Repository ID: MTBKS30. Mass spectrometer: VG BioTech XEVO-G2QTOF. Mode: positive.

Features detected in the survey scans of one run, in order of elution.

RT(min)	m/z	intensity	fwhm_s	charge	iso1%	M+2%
12.83	176.089	1.4e2	3	-	-	-
12.83	154.989	3.1e2	3	-	-	-
12.84	178.993	4.1e2	5	-	-	-
12.84	130.966	2.0e2	3	-	-	-
12.85	141.979	5.2e2	7	-	-	-
12.86	160.981	2.2e2	2	-	-	-
12.86	143.040	1.6e2	3	-	-	-
12.86	245.945	1.3e2	3	-	-	-
12.87	149.988	4.6e2	5	-	-	-
12.87	128.951	2.7e2	5	-	-	-
12.87	125.966	2.6e2	3	-	-	-
12.87	188.963	2.6e2	4	-	-	-
12.87	127.971	2.1e2	4	-	-	-
12.87	167.009	1.6e2	3	-	-	-
12.87	165.981	5.1e2	3	-	-	-
12.87	108.961	2.4e2	4	-	-	-
12.87	110.518	2.4e2	5	-	-	-
12.87	168.998	2.0e2	4	-	-	-
12.87	308.096	1.9e2	2	-	-	-
12.87	130.007	1.8e2	4	-	-	-
12.87	127.966	1.6e2	2	-	-	-
12.87	158.006	1.4e2	4	-	-	-
12.87	171.987	1.4e2	4	-	-	-
12.87	193.000	1.3e2	2	-	-	-
12.88	169.981	2.5e2	4	-	-	-
12.88	158.001	2.2e2	4	-	-	-
12.88	186.959	2.0e2	5	-	-	-
12.88	200.970	1.6e2	2	-	-	-
12.88	170.961	1.6e2	3	-	-	-
12.89	282.904	1.2e2	4	-	-	-
12.89	176.952	5.0e2	1	-	-	-
12.89	139.984	2.6e2	1	-	-	-
12.89	156.988	2.3e2	1	-	-	-
12.89	131.930	1.5e2	1	-	-	-
12.89	137.988	1.4e2	8	-	-	-
12.90	172.956	6.3e2	2	-	-	-
12.91	165.983	5.3e2	12	-	-	-
12.91	169.085	1.7e2	1	-	-	-
12.91	125.962	1.5e2	4	-	-	-
12.91	160.981	2.8e2	1	2	20	-
